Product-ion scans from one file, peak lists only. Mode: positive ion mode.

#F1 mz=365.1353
{"peak_list": [
  {"mz": 46.0648, "ab": 45},
  {"mz": 57.0709, "ab": 37},
  {"mz": 137.0579, "ab": 128},
  {"mz": 175.0767, "ab": 22},
  {"mz": 185.0383, "ab": 33},
  {"mz": 193.1201, "ab": 102},
  {"mz": 194.7805, "ab": 42},
  {"mz": 211.1513, "ab": 24},
  {"mz": 249.1411, "ab": 44},
  {"mz": 253.0320, "ab": 119},
  {"mz": 253.0647, "ab": 16},
  {"mz": 296.9200, "ab": 20},
  {"mz": 298.0904, "ab": 25},
  {"mz": 365.1364, "ab": 999}
]}

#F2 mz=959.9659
{"peak_list": [
  {"mz": 112.8588, "ab": 95},
  {"mz": 226.9466, "ab": 127},
  {"mz": 560.8160, "ab": 110},
  {"mz": 603.1591, "ab": 100},
  {"mz": 603.1855, "ab": 34},
  {"mz": 631.4802, "ab": 109},
  {"mz": 687.4158, "ab": 42},
  {"mz": 753.6928, "ab": 71},
  {"mz": 772.6250, "ab": 84},
  {"mz": 828.4531, "ab": 114},
  {"mz": 891.9017, "ab": 130},
  {"mz": 901.3127, "ab": 59},
  {"mz": 906.2689, "ab": 45},
  {"mz": 959.9603, "ab": 999}
]}

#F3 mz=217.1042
{"peak_list": [
  {"mz": 55.9343, "ab": 999},
  {"mz": 56.9661, "ab": 219},
  {"mz": 80.9716, "ab": 130},
  {"mz": 84.9350, "ab": 387},
  {"mz": 90.9770, "ab": 342},
  {"mz": 127.9245, "ab": 344},
  {"mz": 140.8726, "ab": 419},
  {"mz": 140.8972, "ab": 56},
  {"mz": 144.8655, "ab": 470},
  {"mz": 156.8676, "ab": 193},
  {"mz": 158.0796, "ab": 481},
  {"mz": 167.8574, "ab": 485},
  {"mz": 171.8493, "ab": 301},
  {"mz": 217.1015, "ab": 668}
]}

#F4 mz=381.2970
{"peak_list": [
  {"mz": 81.0714, "ab": 272},
  {"mz": 90.9760, "ab": 280},
  {"mz": 93.0680, "ab": 225},
  {"mz": 95.0823, "ab": 361},
  {"mz": 111.1179, "ab": 458},
  {"mz": 160.1470, "ab": 149},
  {"mz": 187.1095, "ab": 144},
  {"mz": 208.0022, "ab": 201},
  {"mz": 251.1646, "ab": 142},
  {"mz": 273.8688, "ab": 151},
  {"mz": 313.9189, "ab": 106},
  {"mz": 333.0404, "ab": 114},
  {"mz": 349.7655, "ab": 119},
  {"mz": 381.2992, "ab": 999}
]}

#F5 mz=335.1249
{"peak_list": [
  {"mz": 121.0940, "ab": 20},
  {"mz": 246.8063, "ab": 95},
  {"mz": 274.1157, "ab": 52},
  {"mz": 289.1351, "ab": 74},
  {"mz": 291.2296, "ab": 171},
  {"mz": 305.2569, "ab": 16},
  {"mz": 317.2071, "ab": 69},
  {"mz": 335.1220, "ab": 999}
]}

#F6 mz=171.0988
{"peak_list": [
  {"mz": 78.0356, "ab": 502},
  {"mz": 93.9757, "ab": 72},
  {"mz": 94.9751, "ab": 508},
  {"mz": 96.9361, "ab": 999},
  {"mz": 96.9727, "ab": 73},
  {"mz": 97.9353, "ab": 432}
]}

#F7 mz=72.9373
{"peak_list": [
  {"mz": 42.0349, "ab": 81},
  {"mz": 43.0174, "ab": 75},
  {"mz": 44.0130, "ab": 43},
  {"mz": 44.0494, "ab": 111},
  {"mz": 45.0340, "ab": 592},
  {"mz": 55.9347, "ab": 695},
  {"mz": 58.0224, "ab": 122},
  {"mz": 58.0649, "ab": 107},
  {"mz": 72.9376, "ab": 999}
]}

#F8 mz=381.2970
{"peak_list": [
  {"mz": 64.9758, "ab": 215},
  {"mz": 83.0823, "ab": 284},
  {"mz": 88.0415, "ab": 57},
  {"mz": 96.0912, "ab": 53},
  {"mz": 146.9084, "ab": 101},
  {"mz": 163.0519, "ab": 246},
  {"mz": 175.1457, "ab": 89},
  {"mz": 203.9259, "ab": 146},
  {"mz": 211.0944, "ab": 538},
  {"mz": 211.1368, "ab": 49},
  {"mz": 234.0357, "ab": 365},
  {"mz": 234.0665, "ab": 61},
  {"mz": 379.0156, "ab": 53},
  {"mz": 381.2962, "ab": 999}
]}

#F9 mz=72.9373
{"peak_list": [
  {"mz": 43.0174, "ab": 133},
  {"mz": 43.1832, "ab": 42},
  {"mz": 44.0500, "ab": 275},
  {"mz": 45.0336, "ab": 301},
  {"mz": 45.0456, "ab": 61},
  {"mz": 46.0657, "ab": 76},
  {"mz": 55.0533, "ab": 26},
  {"mz": 55.9345, "ab": 562},
  {"mz": 57.0531, "ab": 75},
  {"mz": 72.9368, "ab": 999}
]}

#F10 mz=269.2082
{"peak_list": [
  {"mz": 55.0546, "ab": 189},
  {"mz": 67.0523, "ab": 455},
  {"mz": 83.0838, "ab": 68},
  {"mz": 111.0449, "ab": 205},
  {"mz": 167.8551, "ab": 131},
  {"mz": 195.0997, "ab": 130},
  {"mz": 219.0585, "ab": 194},
  {"mz": 269.2097, "ab": 999}
]}

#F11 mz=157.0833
{"peak_list": [
  {"mz": 41.0386, "ab": 430},
  {"mz": 51.9383, "ab": 87},
  {"mz": 52.9461, "ab": 487},
  {"mz": 55.0558, "ab": 240},
  {"mz": 83.9301, "ab": 509},
  {"mz": 94.9413, "ab": 560},
  {"mz": 96.9366, "ab": 999},
  {"mz": 115.9647, "ab": 142}
]}

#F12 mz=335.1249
{"peak_list": [
  {"mz": 64.9761, "ab": 135},
  {"mz": 171.0281, "ab": 121},
  {"mz": 198.9955, "ab": 123},
  {"mz": 199.0254, "ab": 12},
  {"mz": 201.0968, "ab": 17},
  {"mz": 227.1402, "ab": 32},
  {"mz": 227.9836, "ab": 12},
  {"mz": 258.9895, "ab": 33},
  {"mz": 277.1386, "ab": 27},
  {"mz": 303.6841, "ab": 23},
  {"mz": 335.1247, "ab": 999}
]}

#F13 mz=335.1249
{"peak_list": [
  {"mz": 64.9769, "ab": 276},
  {"mz": 111.1148, "ab": 59},
  {"mz": 124.9961, "ab": 28},
  {"mz": 173.0453, "ab": 198},
  {"mz": 173.0835, "ab": 12},
  {"mz": 198.9230, "ab": 25},
  {"mz": 210.9390, "ab": 22},
  {"mz": 258.9861, "ab": 118},
  {"mz": 275.1891, "ab": 103},
  {"mz": 288.9945, "ab": 75},
  {"mz": 299.1966, "ab": 113},
  {"mz": 335.1234, "ab": 999}
]}

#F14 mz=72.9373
{"peak_list": [
  {"mz": 43.0191, "ab": 361},
  {"mz": 43.0356, "ab": 230},
  {"mz": 44.0501, "ab": 334},
  {"mz": 44.0771, "ab": 33},
  {"mz": 45.0344, "ab": 849},
  {"mz": 55.9343, "ab": 458},
  {"mz": 72.9372, "ab": 999}
]}

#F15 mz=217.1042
{"peak_list": [
  {"mz": 55.9346, "ab": 227},
  {"mz": 72.9359, "ab": 350},
  {"mz": 80.9473, "ab": 767},
  {"mz": 81.0316, "ab": 436},
  {"mz": 84.9367, "ab": 75},
  {"mz": 151.8640, "ab": 213},
  {"mz": 156.8666, "ab": 742},
  {"mz": 157.8664, "ab": 89},
  {"mz": 159.0780, "ab": 307},
  {"mz": 167.8609, "ab": 484},
  {"mz": 217.1043, "ab": 999}
]}

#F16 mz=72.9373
{"peak_list": [
  {"mz": 41.0393, "ab": 205},
  {"mz": 42.0340, "ab": 126},
  {"mz": 43.0173, "ab": 138},
  {"mz": 43.0556, "ab": 76},
  {"mz": 44.0125, "ab": 27},
  {"mz": 44.0501, "ab": 174},
  {"mz": 45.0342, "ab": 839},
  {"mz": 55.0544, "ab": 103},
  {"mz": 55.9344, "ab": 648},
  {"mz": 58.0241, "ab": 79},
  {"mz": 72.9366, "ab": 999}
]}

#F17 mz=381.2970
{"peak_list": [
  {"mz": 73.0398, "ab": 482},
  {"mz": 88.0188, "ab": 155},
  {"mz": 92.9718, "ab": 516},
  {"mz": 135.0067, "ab": 372},
  {"mz": 140.0689, "ab": 392},
  {"mz": 146.9123, "ab": 67},
  {"mz": 231.1651, "ab": 129},
  {"mz": 282.3116, "ab": 236},
  {"mz": 335.2142, "ab": 270},
  {"mz": 377.7218, "ab": 496},
  {"mz": 381.3004, "ab": 999}
]}

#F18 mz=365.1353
{"peak_list": [
  {"mz": 159.1131, "ab": 26},
  {"mz": 160.8824, "ab": 54},
  {"mz": 203.0500, "ab": 125},
  {"mz": 223.0027, "ab": 30},
  {"mz": 229.8986, "ab": 75},
  {"mz": 243.0997, "ab": 46},
  {"mz": 253.0365, "ab": 61},
  {"mz": 253.0741, "ab": 6},
  {"mz": 274.8565, "ab": 32},
  {"mz": 291.2421, "ab": 23},
  {"mz": 307.2665, "ab": 157},
  {"mz": 365.1317, "ab": 999}
]}

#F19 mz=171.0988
{"peak_list": [
  {"mz": 43.0292, "ab": 426},
  {"mz": 53.9397, "ab": 565},
  {"mz": 69.9495, "ab": 185},
  {"mz": 92.9634, "ab": 390},
  {"mz": 93.9690, "ab": 513},
  {"mz": 97.9348, "ab": 999},
  {"mz": 111.0819, "ab": 587},
  {"mz": 127.0875, "ab": 878},
  {"mz": 139.0666, "ab": 520},
  {"mz": 143.0627, "ab": 172}
]}

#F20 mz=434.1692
{"peak_list": [
  {"mz": 46.0651, "ab": 45},
  {"mz": 149.0205, "ab": 61},
  {"mz": 163.0598, "ab": 138},
  {"mz": 207.0645, "ab": 46},
  {"mz": 237.0776, "ab": 999},
  {"mz": 238.0784, "ab": 120}
]}

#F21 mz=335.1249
{"peak_list": [
  {"mz": 64.9750, "ab": 115},
  {"mz": 90.9771, "ab": 352},
  {"mz": 91.0564, "ab": 265},
  {"mz": 100.9494, "ab": 364},
  {"mz": 114.9154, "ab": 160},
  {"mz": 204.9965, "ab": 41},
  {"mz": 214.2248, "ab": 73},
  {"mz": 219.1732, "ab": 115},
  {"mz": 258.9901, "ab": 136},
  {"mz": 279.0523, "ab": 97},
  {"mz": 303.1629, "ab": 113},
  {"mz": 305.0413, "ab": 220},
  {"mz": 307.0353, "ab": 131},
  {"mz": 335.1269, "ab": 999}
]}

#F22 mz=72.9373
{"peak_list": [
  {"mz": 41.0380, "ab": 61},
  {"mz": 42.0334, "ab": 113},
  {"mz": 44.0501, "ab": 59},
  {"mz": 45.0335, "ab": 277},
  {"mz": 46.0641, "ab": 41},
  {"mz": 55.0529, "ab": 42},
  {"mz": 55.9341, "ab": 459},
  {"mz": 56.7350, "ab": 15},
  {"mz": 72.9369, "ab": 999}
]}

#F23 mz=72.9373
{"peak_list": [
  {"mz": 41.0387, "ab": 121},
  {"mz": 42.0330, "ab": 49},
  {"mz": 44.0494, "ab": 361},
  {"mz": 45.0340, "ab": 259},
  {"mz": 55.9342, "ab": 657},
  {"mz": 56.1965, "ab": 31},
  {"mz": 57.0574, "ab": 164},
  {"mz": 58.0526, "ab": 113},
  {"mz": 72.9369, "ab": 999}
]}

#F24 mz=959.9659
{"peak_list": [
  {"mz": 158.9630, "ab": 506},
  {"mz": 226.9443, "ab": 110},
  {"mz": 321.8725, "ab": 444},
  {"mz": 447.8622, "ab": 434},
  {"mz": 540.9269, "ab": 148},
  {"mz": 574.1465, "ab": 224},
  {"mz": 589.1705, "ab": 999},
  {"mz": 650.8530, "ab": 275},
  {"mz": 659.2645, "ab": 160},
  {"mz": 756.0830, "ab": 254},
  {"mz": 778.7096, "ab": 312},
  {"mz": 824.7715, "ab": 233},
  {"mz": 909.6370, "ab": 137},
  {"mz": 959.9531, "ab": 699}
]}

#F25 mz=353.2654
{"peak_list": [
  {"mz": 40.9603, "ab": 279},
  {"mz": 72.0826, "ab": 688},
  {"mz": 80.9451, "ab": 136},
  {"mz": 90.9741, "ab": 767},
  {"mz": 126.0901, "ab": 157},
  {"mz": 139.1443, "ab": 156},
  {"mz": 179.0318, "ab": 613},
  {"mz": 193.1194, "ab": 299},
  {"mz": 216.9267, "ab": 148},
  {"mz": 294.1009, "ab": 361},
  {"mz": 307.8046, "ab": 177},
  {"mz": 311.2258, "ab": 368},
  {"mz": 322.0306, "ab": 155},
  {"mz": 353.2646, "ab": 999}
]}

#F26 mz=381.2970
{"peak_list": [
  {"mz": 90.9763, "ab": 100},
  {"mz": 147.0798, "ab": 123},
  {"mz": 221.1187, "ab": 197},
  {"mz": 221.1510, "ab": 17},
  {"mz": 260.9536, "ab": 54},
  {"mz": 338.2981, "ab": 103},
  {"mz": 349.2396, "ab": 48},
  {"mz": 381.2922, "ab": 999}
]}

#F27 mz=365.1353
{"peak_list": [
  {"mz": 64.9777, "ab": 10},
  {"mz": 71.0842, "ab": 35},
  {"mz": 92.9809, "ab": 11},
  {"mz": 184.8871, "ab": 10},
  {"mz": 203.0744, "ab": 60},
  {"mz": 240.2252, "ab": 23},
  {"mz": 243.0968, "ab": 80},
  {"mz": 293.1663, "ab": 97},
  {"mz": 297.1839, "ab": 10},
  {"mz": 307.1170, "ab": 72},
  {"mz": 320.9869, "ab": 27},
  {"mz": 333.1907, "ab": 38},
  {"mz": 333.2173, "ab": 17},
  {"mz": 365.1338, "ab": 999}
]}

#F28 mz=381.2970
{"peak_list": [
  {"mz": 141.0551, "ab": 436},
  {"mz": 167.0509, "ab": 993},
  {"mz": 323.2603, "ab": 577},
  {"mz": 341.2399, "ab": 64},
  {"mz": 381.2962, "ab": 999}
]}

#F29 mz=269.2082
{"peak_list": [
  {"mz": 55.0547, "ab": 778},
  {"mz": 61.0404, "ab": 706},
  {"mz": 61.0641, "ab": 29},
  {"mz": 143.0310, "ab": 64},
  {"mz": 155.1039, "ab": 140},
  {"mz": 179.9470, "ab": 537},
  {"mz": 226.2552, "ab": 249},
  {"mz": 269.2065, "ab": 999}
]}

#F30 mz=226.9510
{"peak_list": [
  {"mz": 46.0375, "ab": 132},
  {"mz": 46.9862, "ab": 122},
  {"mz": 64.9975, "ab": 146},
  {"mz": 90.9762, "ab": 999},
  {"mz": 106.9961, "ab": 88},
  {"mz": 107.9947, "ab": 41},
  {"mz": 111.1153, "ab": 78},
  {"mz": 137.0064, "ab": 155},
  {"mz": 139.8600, "ab": 53},
  {"mz": 167.0159, "ab": 311},
  {"mz": 167.8951, "ab": 34},
  {"mz": 197.0282, "ab": 126}
]}

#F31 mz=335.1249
{"peak_list": [
  {"mz": 68.9952, "ab": 406},
  {"mz": 69.0280, "ab": 22},
  {"mz": 86.0590, "ab": 96},
  {"mz": 88.9773, "ab": 56},
  {"mz": 259.9478, "ab": 91},
  {"mz": 272.8403, "ab": 97},
  {"mz": 276.1080, "ab": 120},
  {"mz": 291.2058, "ab": 177},
  {"mz": 302.7983, "ab": 233},
  {"mz": 302.8706, "ab": 17},
  {"mz": 305.7094, "ab": 51},
  {"mz": 317.1309, "ab": 21},
  {"mz": 335.1235, "ab": 999}
]}

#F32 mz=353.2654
{"peak_list": [
  {"mz": 61.0399, "ab": 250},
  {"mz": 90.0904, "ab": 332},
  {"mz": 90.9776, "ab": 999},
  {"mz": 135.1178, "ab": 586},
  {"mz": 163.1092, "ab": 392},
  {"mz": 191.1030, "ab": 546},
  {"mz": 197.0900, "ab": 146},
  {"mz": 228.9868, "ab": 111},
  {"mz": 251.2290, "ab": 217},
  {"mz": 290.8761, "ab": 249},
  {"mz": 308.2977, "ab": 329},
  {"mz": 321.1491, "ab": 372},
  {"mz": 321.2330, "ab": 331},
  {"mz": 353.2661, "ab": 985}
]}

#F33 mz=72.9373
{"peak_list": [
  {"mz": 41.0394, "ab": 160},
  {"mz": 41.1602, "ab": 44},
  {"mz": 41.2585, "ab": 31},
  {"mz": 43.0377, "ab": 170},
  {"mz": 44.0141, "ab": 227},
  {"mz": 44.0503, "ab": 513},
  {"mz": 44.4797, "ab": 20},
  {"mz": 45.0338, "ab": 639},
  {"mz": 55.9330, "ab": 525},
  {"mz": 56.0486, "ab": 76},
  {"mz": 72.9369, "ab": 999}
]}

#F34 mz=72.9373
{"peak_list": [
  {"mz": 41.0398, "ab": 183},
  {"mz": 42.0353, "ab": 228},
  {"mz": 43.0546, "ab": 243},
  {"mz": 44.0137, "ab": 273},
  {"mz": 44.0497, "ab": 938},
  {"mz": 44.1488, "ab": 49},
  {"mz": 45.0341, "ab": 426},
  {"mz": 55.9343, "ab": 999},
  {"mz": 57.0557, "ab": 120},
  {"mz": 70.0643, "ab": 270},
  {"mz": 72.9370, "ab": 353}
]}

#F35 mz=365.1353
{"peak_list": [
  {"mz": 100.1116, "ab": 149},
  {"mz": 146.9807, "ab": 40},
  {"mz": 147.0017, "ab": 15},
  {"mz": 160.9709, "ab": 111},
  {"mz": 180.8661, "ab": 38},
  {"mz": 203.0514, "ab": 151},
  {"mz": 206.8575, "ab": 20},
  {"mz": 256.8931, "ab": 52},
  {"mz": 257.9331, "ab": 10},
  {"mz": 262.2119, "ab": 12},
  {"mz": 272.8888, "ab": 24},
  {"mz": 300.8577, "ab": 9},
  {"mz": 304.1546, "ab": 27},
  {"mz": 365.1329, "ab": 999}
]}

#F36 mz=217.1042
{"peak_list": [
  {"mz": 55.9340, "ab": 435},
  {"mz": 64.9770, "ab": 187},
  {"mz": 72.9352, "ab": 222},
  {"mz": 80.9475, "ab": 239},
  {"mz": 84.9383, "ab": 179},
  {"mz": 86.0908, "ab": 93},
  {"mz": 145.0597, "ab": 31},
  {"mz": 154.9433, "ab": 82},
  {"mz": 156.8680, "ab": 999},
  {"mz": 167.8595, "ab": 378},
  {"mz": 167.8909, "ab": 35},
  {"mz": 168.8549, "ab": 146},
  {"mz": 184.8637, "ab": 86},
  {"mz": 217.1028, "ab": 745}
]}

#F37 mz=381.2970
{"peak_list": [
  {"mz": 69.0316, "ab": 301},
  {"mz": 81.0690, "ab": 535},
  {"mz": 105.0403, "ab": 227},
  {"mz": 110.1033, "ab": 143},
  {"mz": 133.0871, "ab": 245},
  {"mz": 171.0205, "ab": 440},
  {"mz": 176.9207, "ab": 130},
  {"mz": 214.0210, "ab": 82},
  {"mz": 244.1724, "ab": 328},
  {"mz": 264.9224, "ab": 155},
  {"mz": 271.2438, "ab": 140},
  {"mz": 287.1985, "ab": 487},
  {"mz": 287.2278, "ab": 163},
  {"mz": 381.2988, "ab": 999}
]}

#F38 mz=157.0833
{"peak_list": [
  {"mz": 51.9398, "ab": 225},
  {"mz": 55.0536, "ab": 208},
  {"mz": 56.9648, "ab": 99},
  {"mz": 83.9273, "ab": 100},
  {"mz": 83.9762, "ab": 49},
  {"mz": 84.9298, "ab": 240},
  {"mz": 84.9597, "ab": 159},
  {"mz": 96.9374, "ab": 999},
  {"mz": 97.0631, "ab": 97},
  {"mz": 142.0750, "ab": 203}
]}

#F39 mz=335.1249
{"peak_list": [
  {"mz": 198.8717, "ab": 100},
  {"mz": 199.1734, "ab": 36},
  {"mz": 199.2065, "ab": 5},
  {"mz": 226.8921, "ab": 34},
  {"mz": 245.8696, "ab": 107},
  {"mz": 247.1629, "ab": 55},
  {"mz": 290.8739, "ab": 12},
  {"mz": 335.1226, "ab": 999}
]}

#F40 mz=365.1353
{"peak_list": [
  {"mz": 85.0372, "ab": 65},
  {"mz": 119.0868, "ab": 169},
  {"mz": 144.9132, "ab": 10},
  {"mz": 185.0385, "ab": 38},
  {"mz": 195.1690, "ab": 28},
  {"mz": 203.0543, "ab": 58},
  {"mz": 207.1003, "ab": 52},
  {"mz": 224.2316, "ab": 38},
  {"mz": 243.0903, "ab": 11},
  {"mz": 279.8782, "ab": 32},
  {"mz": 293.2598, "ab": 115},
  {"mz": 332.1260, "ab": 14},
  {"mz": 333.2385, "ab": 27},
  {"mz": 365.1360, "ab": 999}
]}

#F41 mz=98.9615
{"peak_list": [
  {"mz": 56.0513, "ab": 193},
  {"mz": 66.9503, "ab": 44},
  {"mz": 80.9739, "ab": 999}
]}

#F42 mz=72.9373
{"peak_list": [
  {"mz": 41.0381, "ab": 154},
  {"mz": 43.0172, "ab": 179},
  {"mz": 43.0278, "ab": 115},
  {"mz": 44.0500, "ab": 389},
  {"mz": 45.0343, "ab": 79},
  {"mz": 55.9333, "ab": 233},
  {"mz": 72.9369, "ab": 999}
]}

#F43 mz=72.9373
{"peak_list": [
  {"mz": 41.0388, "ab": 403},
  {"mz": 44.0125, "ab": 226},
  {"mz": 44.0495, "ab": 191},
  {"mz": 44.9972, "ab": 172},
  {"mz": 45.0149, "ab": 124},
  {"mz": 45.0338, "ab": 614},
  {"mz": 45.0533, "ab": 205},
  {"mz": 55.9345, "ab": 890},
  {"mz": 72.9372, "ab": 999}
]}

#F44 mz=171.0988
{"peak_list": [
  {"mz": 53.9394, "ab": 390},
  {"mz": 54.0338, "ab": 542},
  {"mz": 68.9341, "ab": 622},
  {"mz": 69.0686, "ab": 641},
  {"mz": 79.9515, "ab": 454},
  {"mz": 93.9686, "ab": 999},
  {"mz": 96.9282, "ab": 804},
  {"mz": 97.9339, "ab": 44},
  {"mz": 126.8721, "ab": 516},
  {"mz": 156.0897, "ab": 650}
]}

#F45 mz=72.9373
{"peak_list": [
  {"mz": 41.0398, "ab": 89},
  {"mz": 42.0334, "ab": 122},
  {"mz": 43.0183, "ab": 110},
  {"mz": 44.0497, "ab": 853},
  {"mz": 45.0339, "ab": 443},
  {"mz": 55.9342, "ab": 487},
  {"mz": 72.9370, "ab": 999}
]}

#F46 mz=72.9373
{"peak_list": [
  {"mz": 41.0378, "ab": 40},
  {"mz": 42.0343, "ab": 75},
  {"mz": 43.0173, "ab": 78},
  {"mz": 43.1242, "ab": 30},
  {"mz": 43.4480, "ab": 52},
  {"mz": 44.0129, "ab": 194},
  {"mz": 44.0499, "ab": 163},
  {"mz": 45.0336, "ab": 126},
  {"mz": 55.9348, "ab": 801},
  {"mz": 57.0581, "ab": 51},
  {"mz": 72.9369, "ab": 999}
]}

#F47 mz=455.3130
{"peak_list": [
  {"mz": 64.9785, "ab": 87},
  {"mz": 89.0639, "ab": 95},
  {"mz": 98.0412, "ab": 78},
  {"mz": 187.0365, "ab": 122},
  {"mz": 207.0229, "ab": 24},
  {"mz": 210.1108, "ab": 45},
  {"mz": 233.0018, "ab": 19},
  {"mz": 276.9965, "ab": 115},
  {"mz": 293.2829, "ab": 42},
  {"mz": 315.1468, "ab": 81},
  {"mz": 319.7890, "ab": 59},
  {"mz": 346.8396, "ab": 29},
  {"mz": 394.2503, "ab": 63},
  {"mz": 455.3111, "ab": 999}
]}

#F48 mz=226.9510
{"peak_list": [
  {"mz": 73.0406, "ab": 105},
  {"mz": 85.1016, "ab": 38},
  {"mz": 90.9768, "ab": 999},
  {"mz": 93.0691, "ab": 35},
  {"mz": 111.1170, "ab": 42},
  {"mz": 137.0066, "ab": 47},
  {"mz": 167.0174, "ab": 164},
  {"mz": 170.8634, "ab": 37}
]}

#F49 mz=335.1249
{"peak_list": [
  {"mz": 46.0640, "ab": 31},
  {"mz": 155.0843, "ab": 114},
  {"mz": 219.1702, "ab": 103},
  {"mz": 219.2002, "ab": 17},
  {"mz": 228.9788, "ab": 34},
  {"mz": 235.0570, "ab": 108},
  {"mz": 257.9947, "ab": 17},
  {"mz": 275.8860, "ab": 72},
  {"mz": 277.1745, "ab": 73},
  {"mz": 303.0824, "ab": 64},
  {"mz": 303.1494, "ab": 124},
  {"mz": 335.1235, "ab": 999}
]}

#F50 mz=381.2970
{"peak_list": [
  {"mz": 59.0478, "ab": 111},
  {"mz": 81.0168, "ab": 427},
  {"mz": 89.0588, "ab": 370},
  {"mz": 89.0904, "ab": 32},
  {"mz": 98.9589, "ab": 74},
  {"mz": 203.7732, "ab": 23},
  {"mz": 204.8931, "ab": 139},
  {"mz": 243.1011, "ab": 47},
  {"mz": 335.2152, "ab": 82},
  {"mz": 337.6895, "ab": 33},
  {"mz": 349.2083, "ab": 222},
  {"mz": 381.2931, "ab": 999}
]}

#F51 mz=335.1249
{"peak_list": [
  {"mz": 58.0644, "ab": 202},
  {"mz": 62.9810, "ab": 72},
  {"mz": 88.9797, "ab": 163},
  {"mz": 90.9758, "ab": 82},
  {"mz": 149.0222, "ab": 124},
  {"mz": 229.9121, "ab": 202},
  {"mz": 231.0858, "ab": 136},
  {"mz": 242.2746, "ab": 48},
  {"mz": 256.9972, "ab": 177},
  {"mz": 258.9918, "ab": 165},
  {"mz": 277.1761, "ab": 178},
  {"mz": 278.1358, "ab": 51},
  {"mz": 303.2273, "ab": 105},
  {"mz": 335.1250, "ab": 999}
]}

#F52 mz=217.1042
{"peak_list": [
  {"mz": 55.9339, "ab": 165},
  {"mz": 80.9474, "ab": 934},
  {"mz": 84.9377, "ab": 579},
  {"mz": 84.9625, "ab": 38},
  {"mz": 90.9727, "ab": 56},
  {"mz": 111.0455, "ab": 189},
  {"mz": 140.8742, "ab": 906},
  {"mz": 156.8645, "ab": 999},
  {"mz": 173.9601, "ab": 38},
  {"mz": 181.9340, "ab": 59},
  {"mz": 184.8585, "ab": 121},
  {"mz": 185.8575, "ab": 82},
  {"mz": 217.1007, "ab": 227}
]}

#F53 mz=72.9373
{"peak_list": [
  {"mz": 44.0506, "ab": 146},
  {"mz": 45.0132, "ab": 230},
  {"mz": 45.0343, "ab": 740},
  {"mz": 45.0526, "ab": 247},
  {"mz": 55.9341, "ab": 278},
  {"mz": 56.0375, "ab": 36},
  {"mz": 57.3350, "ab": 22},
  {"mz": 72.9367, "ab": 999}
]}

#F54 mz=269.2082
{"peak_list": [
  {"mz": 43.0178, "ab": 650},
  {"mz": 61.0384, "ab": 343},
  {"mz": 73.0383, "ab": 737},
  {"mz": 91.0524, "ab": 492},
  {"mz": 121.1026, "ab": 89},
  {"mz": 122.8774, "ab": 316},
  {"mz": 221.0441, "ab": 803},
  {"mz": 226.2527, "ab": 386},
  {"mz": 267.1855, "ab": 580},
  {"mz": 269.2057, "ab": 999}
]}

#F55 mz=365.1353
{"peak_list": [
  {"mz": 64.9752, "ab": 18},
  {"mz": 211.8687, "ab": 27},
  {"mz": 230.8876, "ab": 62},
  {"mz": 237.1467, "ab": 109},
  {"mz": 243.0954, "ab": 39},
  {"mz": 261.0648, "ab": 25},
  {"mz": 262.2123, "ab": 34},
  {"mz": 275.2296, "ab": 40},
  {"mz": 307.2751, "ab": 90},
  {"mz": 319.2595, "ab": 65},
  {"mz": 332.9412, "ab": 82},
  {"mz": 333.2015, "ab": 81},
  {"mz": 333.2386, "ab": 10},
  {"mz": 365.1342, "ab": 999}
]}

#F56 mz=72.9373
{"peak_list": [
  {"mz": 41.0385, "ab": 410},
  {"mz": 42.0342, "ab": 140},
  {"mz": 44.0135, "ab": 189},
  {"mz": 44.0504, "ab": 211},
  {"mz": 45.0338, "ab": 578},
  {"mz": 45.0536, "ab": 376},
  {"mz": 45.3021, "ab": 70},
  {"mz": 55.9345, "ab": 640},
  {"mz": 56.1554, "ab": 24},
  {"mz": 58.0606, "ab": 110},
  {"mz": 72.9376, "ab": 999}
]}

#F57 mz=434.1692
{"peak_list": [
  {"mz": 71.0847, "ab": 62},
  {"mz": 90.9761, "ab": 42},
  {"mz": 163.0613, "ab": 109},
  {"mz": 237.0795, "ab": 999},
  {"mz": 238.0808, "ab": 160},
  {"mz": 340.8320, "ab": 37},
  {"mz": 385.1218, "ab": 49},
  {"mz": 388.3077, "ab": 30},
  {"mz": 389.1478, "ab": 32}
]}

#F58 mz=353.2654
{"peak_list": [
  {"mz": 61.0393, "ab": 310},
  {"mz": 72.0790, "ab": 371},
  {"mz": 73.0405, "ab": 999},
  {"mz": 83.0850, "ab": 163},
  {"mz": 90.0930, "ab": 407},
  {"mz": 97.0994, "ab": 136},
  {"mz": 189.0164, "ab": 540},
  {"mz": 223.0894, "ab": 265},
  {"mz": 223.1259, "ab": 160},
  {"mz": 231.1683, "ab": 226},
  {"mz": 241.1038, "ab": 392},
  {"mz": 296.1498, "ab": 616},
  {"mz": 296.1894, "ab": 228},
  {"mz": 321.1934, "ab": 313}
]}

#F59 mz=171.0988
{"peak_list": [
  {"mz": 55.0545, "ab": 999},
  {"mz": 82.0747, "ab": 434},
  {"mz": 82.9618, "ab": 899},
  {"mz": 83.9313, "ab": 343},
  {"mz": 94.9765, "ab": 283},
  {"mz": 95.9259, "ab": 554},
  {"mz": 97.9377, "ab": 933},
  {"mz": 98.9621, "ab": 388},
  {"mz": 103.9845, "ab": 175}
]}

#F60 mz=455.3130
{"peak_list": [
  {"mz": 90.9729, "ab": 29},
  {"mz": 173.8648, "ab": 25},
  {"mz": 191.0644, "ab": 31},
  {"mz": 307.2920, "ab": 25},
  {"mz": 311.0277, "ab": 23},
  {"mz": 318.9595, "ab": 35},
  {"mz": 323.2477, "ab": 38},
  {"mz": 329.1720, "ab": 28},
  {"mz": 335.1350, "ab": 18},
  {"mz": 366.0363, "ab": 22},
  {"mz": 386.9861, "ab": 51},
  {"mz": 409.7994, "ab": 45},
  {"mz": 423.8104, "ab": 61},
  {"mz": 455.3129, "ab": 999}
]}

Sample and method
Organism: Homo sapiens
Instrument: 6545 Q-TOF LC/MS
Study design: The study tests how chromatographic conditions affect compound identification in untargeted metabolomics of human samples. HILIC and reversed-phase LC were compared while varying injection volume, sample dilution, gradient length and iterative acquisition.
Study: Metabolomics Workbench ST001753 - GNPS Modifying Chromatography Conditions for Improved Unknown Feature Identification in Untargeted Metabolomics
